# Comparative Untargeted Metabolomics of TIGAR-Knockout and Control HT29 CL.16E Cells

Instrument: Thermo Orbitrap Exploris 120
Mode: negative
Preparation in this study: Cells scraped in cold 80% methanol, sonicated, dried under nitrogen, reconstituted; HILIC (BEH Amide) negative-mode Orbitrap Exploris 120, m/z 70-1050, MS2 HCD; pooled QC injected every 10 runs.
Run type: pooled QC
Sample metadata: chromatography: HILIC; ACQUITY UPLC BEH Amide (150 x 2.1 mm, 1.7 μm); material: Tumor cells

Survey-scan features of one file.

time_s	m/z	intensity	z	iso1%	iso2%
215	199.038	8.0e5	-	-	-
215	142.051	7.2e5	-	-	-
215	145.062	5.6e5	-	-	-
216	75.009	3.8e6	-	-	-
216	134.895	3.4e6	-	-	-
216	328.979	1.6e6	-	-	-
216	394.088	1.4e6	-	-	-
216	136.892	1.2e6	-	-	-
216	103.999	1.1e6	-	-	-
216	428.053	6.6e5	-	-	-
216	426.037	5.6e5	-	-	-
216	459.059	3.4e6	-	-	-
216	300.040	1.3e6	-	-	-
216	396.081	1.3e6	-	-	-
216	460.043	1.3e6	-	-	-
216	283.264	1.1e6	-	-	-
216	483.095	9.7e5	-	-	-
216	430.068	7.4e5	-	-	-
216	332.045	6.3e5	-	-	-
216	162.958	3.9e6	-	-	-
216	342.096	6.4e5	-	-	-
216	397.065	6.0e5	-	-	-
216	223.013	5.9e5	-	-	-
216	324.157	4.8e5	-	-	-
216	96.970	3.6e6	-	-	-
216	161.009	2.2e6	-	-	-
216	461.080	2.1e6	-	-	-
216	150.980	1.7e6	-	-	-
216	315.012	1.2e6	-	-	-
216	381.070	1.1e6	-	-	-
216	198.992	1.0e6	-	-	-
216	122.976	7.4e5	-	-	-
217	252.921	5.1e6	-	-	-
217	306.999	3.5e6	-	-	-
217	119.017	3.5e6	-	-	-
217	174.978	2.2e6	-	-	-
217	504.966	2.0e6	-	-	-
217	639.396	2.0e6	1	43	-
217	412.058	1.9e6	1	17	-
217	135.945	1.9e6	-	-	-
217	685.201	1.9e6	1	38	-
217	344.954	1.9e6	-	-	-
217	193.035	1.8e6	-	-	-
217	230.973	1.7e6	-	-	-
217	793.399	1.3e6	1	27	-
217	440.053	1.1e6	-	-	-
217	520.940	9.5e5	-	-	-
217	682.401	8.2e5	-	-	-
217	680.950	6.7e5	-	-	-
217	839.203	5.9e5	-	-	-
217	638.044	4.9e5	-	-	-
217	255.233	3.6e6	-	-	-
217	176.056	1.3e6	-	-	-
217	307.024	1.3e6	-	-	-
217	437.053	6.1e5	-	-	-
217	302.055	5.4e5	-	-	-
217	308.056	5.5e6	-	-	-
217	162.958	5.1e6	1	4	-
217	248.973	1.1e6	-	-	-
217	210.954	9.2e5	-	-	-
217	486.095	8.4e5	-	-	-
218	134.047	1.6e6	-	-	-
218	112.052	1.2e6	-	-	-
218	112.015	6.3e5	-	-	-
218	325.035	4.8e5	-	-	-
218	332.092	3.7e6	1	12	-
218	102.020	8.1e5	-	-	-
218	177.040	6.9e5	-	-	-
218	87.045	2.5e6	1	4	-
218	145.026	2.0e6	-	-	-
218	102.020	1.2e6	-	-	-
218	101.036	1.0e6	-	-	-
219	181.029	8.4e5	-	-	-
219	131.035	6.4e5	-	-	-
219	283.069	5.4e5	-	-	-
219	96.977	5.0e5	-	-	-
219	119.017	4.3e6	-	-	-
219	88.004	1.5e6	-	-	-
219	154.947	5.2e5	-	-	-
219	243.081	2.6e6	1	10	-
219	134.047	2.0e6	-	-	-
219	173.082	8.0e5	-	-	-
219	144.067	5.4e5	-	-	-
220	162.958	5.2e6	-	-	-
220	119.017	4.7e6	-	-	-
220	199.072	3.8e6	1	15	-
220	360.085	1.8e6	-	-	-
220	258.110	1.5e6	-	-	-
220	314.136	1.0e6	-	-	-
220	304.025	6.0e5	-	-	-
220	362.082	5.8e5	-	-	-
220	72.009	4.1e6	-	-	-
220	144.030	1.5e6	-	-	-
220	513.087	8.7e5	-	-	-
220	287.086	7.6e5	-	-	-
220	114.936	7.4e5	-	-	-
220	259.013	7.2e5	-	-	-
220	279.062	7.0e5	-	-	-
220	166.062	5.8e5	-	-	-
220	74.025	5.9e6	-	-	-
220	258.055	3.6e6	1	12	-
220	200.036	2.1e6	-	-	-
220	187.072	2.1e6	-	-	-
220	126.020	1.5e6	-	-	-
220	272.035	1.4e6	1	29	-
220	463.096	1.1e6	-	-	-
220	123.902	9.2e5	-	-	-
220	215.056	8.9e5	-	-	-
220	129.019	8.2e5	-	-	-
220	461.081	7.6e5	-	-	-
220	266.034	7.3e5	-	-	-
220	246.062	6.0e5	-	-	-
221	261.055	3.6e6	-	-	-
221	464.080	2.5e6	-	-	-
221	286.050	2.1e6	-	-	-
221	432.023	1.6e6	-	-	-
221	139.026	1.5e6	-	-	-
221	291.041	1.3e6	-	-	-
221	345.087	1.2e6	-	-	-
221	240.022	1.1e6	-	-	-
221	387.060	9.8e5	-	-	-
221	322.115	9.8e5	-	-	-
221	328.045	9.5e5	-	-	-
221	242.078	8.1e5	-	-	-
221	334.018	8.1e5	-	-	-
221	243.062	7.9e5	-	-	-
221	191.024	7.3e5	-	-	-
221	288.073	7.2e5	-	-	-
221	278.045	7.1e5	-	-	-
221	535.081	6.7e5	-	-	-
221	114.020	6.0e5	-	-	-
221	485.075	5.4e5	-	-	-
221	185.022	3.3e6	-	-	-
221	98.025	2.4e6	-	-	-
221	182.032	2.4e6	-	-	-
221	454.989	2.0e6	-	-	-
221	100.934	1.6e6	-	-	-
221	399.070	1.3e6	-	-	-
221	313.141	1.2e6	-	-	-
221	270.073	1.0e6	-	-	-
221	252.063	8.4e5	-	-	-
221	659.024	7.3e5	-	-	-
221	642.074	6.9e5	-	-	-
221	257.089	6.9e5	-	-	-
221	335.081	6.2e5	-	-	-
221	224.093	5.6e5	-	-	-
221	88.988	5.4e5	-	-	-
221	78.959	5.2e5	-	-	-
221	187.061	4.8e5	-	-	-
221	155.029	4.8e5	-	-	-
221	654.029	5.7e6	1	36	47
221	113.036	4.5e6	-	-	-
221	652.033	4.0e6	1	40	-
221	125.016	3.4e6	-	-	-
221	104.035	2.4e6	-	-	-
221	127.013	1.7e6	-	-	-
221	84.045	1.4e6	-	-	-
221	103.004	9.6e5	-	-	-
221	195.051	9.2e5	-	-	-
221	186.077	7.0e5	-	-	-
221	82.030	6.9e5	-	-	-
221	473.998	6.8e5	-	-	-
221	489.967	6.7e5	-	-	-
221	295.086	6.6e5	-	-	-
221	402.089	6.5e5	-	-	-
221	497.995	6.4e5	-	-	-
221	311.169	5.8e5	-	-	-
221	331.038	5.4e5	-	-	-
221	109.041	5.2e5	-	-	-
221	367.067	4.9e5	-	-	-
221	438.099	4.9e5	-	-	-
221	227.067	6.0e6	-	-	-
221	203.087	3.3e6	-	-	-
221	369.177	3.2e6	1	14	-
221	134.047	2.6e6	-	-	-
221	452.992	1.7e6	-	-	-
221	105.019	1.7e6	-	-	-
221	397.072	1.6e6	-	-	-
221	257.989	1.4e6	-	-	-
221	339.199	1.4e6	-	-	-
221	310.141	1.3e6	-	-	-
221	375.144	1.1e6	-	-	-
221	504.086	1.1e6	-	-	-
221	226.028	9.7e5	-	-	-
221	256.040	8.9e5	-	-	-
221	200.022	8.0e5	-	-	-
221	456.985	7.9e5	-	-	-
221	495.998	7.7e5	-	-	-
221	359.047	6.7e5	-	-	-
221	326.904	6.5e5	-	-	-
221	464.115	6.5e5	-	-	-
221	259.077	6.4e5	-	-	-
221	185.046	6.3e5	-	-	-
221	191.020	6.1e5	-	-	-
221	356.093	5.7e5	-	-	-
221	357.077	5.5e5	-	-	-
221	490.131	5.4e5	-	-	-
221	488.969	5.3e5	-	-	-
221	127.051	5.3e5	-	-	-
222	137.016	5.0e6	1	10	38
222	87.009	4.6e6	-	-	-
222	376.080	3.4e6	-	-	-
222	116.051	2.5e6	-	-	-
222	200.024	2.0e6	-	-	-
222	435.028	1.9e6	1	24	70
222	200.025	1.8e6	-	-	-
222	99.009	1.3e6	-	-	-
222	371.998	1.3e6	-	-	-
222	425.123	1.2e6	-	-	-
222	183.078	1.1e6	-	-	-
222	325.185	1.1e6	-	-	-
222	309.101	1.0e6	-	-	-
222	378.077	1.0e6	-	-	-
222	561.168	9.7e5	-	-	-
222	423.048	8.5e5	-	-	-
222	147.030	7.8e5	-	-	-
222	240.043	7.5e5	-	-	-
222	532.082	7.4e5	-	-	-
222	304.107	6.9e5	-	-	-
222	685.201	6.8e5	-	-	-
222	126.056	6.5e5	-	-	-
222	268.130	6.1e5	-	-	-
222	347.055	6.0e5	-	-	-
222	505.141	5.7e5	-	-	-
222	155.046	5.6e5	-	-	-
222	363.111	5.0e5	-	-	-
222	163.025	4.8e5	-	-	-
222	236.007	4.7e5	-	-	-
222	118.066	3.8e6	-	-	-
222	238.025	3.1e6	-	-	-
222	342.078	1.1e6	-	-	-
222	159.030	1.0e6	-	-	-
222	640.077	8.5e5	-	-	-
222	472.001	8.0e5	-	-	-
222	272.089	7.7e5	-	-	-
222	463.130	7.2e5	-	-	-
222	141.019	7.0e5	-	-	-
222	240.063	6.6e5	-	-	-
222	234.010	6.5e5	-	-	-
222	270.054	6.4e5	-	-	-
222	267.054	6.4e5	-	-	-
222	355.002	5.8e5	-	-	-
222	262.050	5.6e5	-	-	-
222	253.953	5.3e5	-	-	-
222	434.104	5.2e5	-	-	-
222	563.164	5.1e5	-	-	-
222	114.056	4.8e5	-	-	-
222	377.066	1.7e6	-	-	-
222	201.027	1.3e6	-	-	-
222	274.051	9.2e5	-	-	-
222	469.141	8.0e5	-	-	-
222	307.974	7.8e5	-	-	-
222	314.083	7.7e5	-	-	-
222	373.101	7.6e5	-	-	-
222	358.069	7.0e5	-	-	-
222	490.966	6.7e5	-	-	-
222	323.081	6.1e5	-	-	-
222	442.141	6.0e5	-	-	-
222	239.104	5.6e5	-	-	-
222	244.130	5.5e5	-	-	-
222	398.104	5.0e6	1	12	32
222	245.078	4.7e6	1	12	-
222	213.017	3.3e6	-	-	-
222	185.057	3.2e6	-	-	-
222	255.992	2.5e6	-	-	-
222	371.104	2.2e6	-	-	-
222	352.027	2.0e6	-	-	-
222	215.067	1.8e6	-	-	-
222	190.036	1.4e6	-	-	-
222	300.068	1.4e6	-	-	-
222	305.056	1.1e6	-	-	-
222	259.039	1.0e6	-	-	-
222	110.025	9.4e5	-	-	-
222	358.109	9.2e5	-	-	-
222	346.117	8.9e5	-	-	-
222	228.071	8.0e5	-	-	-
222	342.024	7.8e5	-	-	-
222	151.051	7.4e5	-	-	-
222	277.096	7.3e5	-	-	-
222	298.049	6.8e5	-	-	-
222	141.031	6.7e5	-	-	-
222	328.901	6.6e5	-	-	-
222	403.183	6.5e5	-	-	-
222	130.015	6.2e5	-	-	-
222	301.014	5.9e5	-	-	-
222	301.052	5.8e5	-	-	-
222	141.067	5.6e5	-	-	-
222	327.067	5.5e5	-	-	-
222	550.092	5.1e5	-	-	-
222	473.181	4.8e5	-	-	-
223	72.993	3.4e6	-	-	-
223	260.024	1.5e6	-	-	-
223	215.014	1.2e6	-	-	-
223	167.046	9.2e5	-	-	-
223	208.935	9.0e5	-	-	-
223	136.892	8.7e5	-	-	-
223	137.941	8.6e5	-	-	-
223	348.133	8.5e5	-	-	-
223	309.043	8.2e5	-	-	-
223	256.236	7.1e5	-	-	-
223	157.062	6.5e5	-	-	-
223	197.057	6.2e5	-	-	-
223	344.075	5.5e5	-	-	-
223	337.311	5.1e5	-	-	-
223	176.057	4.8e5	-	-	-
223	183.066	3.7e6	-	-	-
223	237.092	4.3e6	-	-	-
223	349.057	3.4e6	1	15	39
223	491.170	9.1e5	-	-	-
223	365.031	5.8e5	-	-	-
223	185.994	2.3e6	-	-	-
223	321.064	2.1e6	-	-	-
223	152.996	2.1e6	-	-	-
223	232.925	6.8e5	-	-	-
223	270.110	6.2e5	-	-	-
223	187.991	5.4e5	-	-	-
224	313.023	1.8e6	-	-	-
224	145.014	1.6e6	-	-	-
224	176.986	9.7e5	-	-	-
224	382.995	8.3e5	-	-	-
224	376.026	7.9e5	-	-	-
224	384.991	6.5e5	-	-	-
224	239.004	6.4e5	-	-	-
224	91.022	5.1e5	-	-	-
224	322.141	4.7e5	-	-	-
224	75.009	4.7e6	-	-	-
224	162.958	4.7e6	-	-	-
224	117.019	2.0e6	-	-	-
224	295.034	1.8e6	-	-	-
224	194.997	8.8e5	-	-	-
224	257.078	6.4e5	-	-	-
224	165.991	6.0e5	-	-	-
224	435.144	5.2e5	-	-	-
224	449.080	4.9e5	-	-	-
224	84.045	4.8e5	-	-	-
224	227.961	2.0e6	-	-	-
224	150.017	1.4e6	-	-	-
224	306.083	1.3e6	-	-	-
224	430.084	1.0e6	-	-	-
224	209.950	4.9e5	-	-	-
225	288.120	3.6e6	1	11	-
225	168.981	1.2e6	-	-	-
225	203.067	6.0e5	-	-	-
225	113.024	5.1e5	-	-	-
225	132.030	1.5e6	-	-	-
225	102.020	5.1e5	-	-	-
225	212.068	1.3e6	-	-	-
225	300.068	7.8e5	-	-	-
225	162.042	3.7e6	-	-	-
225	226.083	9.4e5	-	-	-
225	434.214	6.0e5	-	-	-
226	198.028	1.3e6	-	-	-
226	355.162	1.3e6	-	-	-
226	304.072	9.9e5	-	-	-
226	255.991	9.5e5	-	-	-
226	306.048	5.1e5	-	-	-
226	149.046	2.2e6	-	-	-
226	119.017	4.6e6	-	-	-
226	579.130	6.3e5	-	-	-
227	180.078	3.1e6	-	-	-
227	214.029	2.4e6	1	5	-
227	537.085	1.0e6	-	-	-
227	149.036	9.3e5	-	-	-
227	143.046	5.9e5	-	-	-
227	96.960	5.3e5	-	-	-
227	218.103	2.0e6	-	-	-
227	601.328	1.9e6	1	28	-
227	154.966	1.8e6	-	-	-
227	256.040	1.0e6	-	-	-
227	325.038	9.1e5	-	-	-
227	221.067	7.0e5	-	-	-
227	326.022	6.4e5	-	-	-
227	290.045	5.7e6	1	9	6
227	112.961	2.2e6	-	-	-
227	72.993	2.0e6	-	-	-
227	580.114	1.0e6	1	16	-
227	153.067	7.2e5	-	-	-
228	203.067	4.1e6	1	9	-
228	111.020	3.8e6	-	-	-
228	287.052	3.4e6	1	15	-
228	112.006	5.1e5	-	-	-
228	279.029	4.9e5	-	-	-
228	258.110	1.1e6	-	-	-
228	332.045	6.6e5	-	-	-
228	137.072	6.5e5	-	-	-
228	125.036	2.4e6	-	-	-
228	328.022	1.1e6	-	-	-
228	243.062	7.7e5	-	-	-
228	181.062	7.6e5	-	-	-
228	152.516	6.7e5	-	-	-
228	246.050	5.9e5	-	-	-
228	516.086	5.1e6	1	18	9
228	295.024	2.2e6	1	9	-
228	112.052	1.7e6	-	-	-
228	72.009	1.2e6	-	-	-
228	80.965	6.5e5	-	-	-
228	256.059	5.2e5	-	-	-
228	538.068	4.8e5	-	-	-
229	162.056	6.1e6	-	-	-
229	162.958	5.4e6	-	-	-
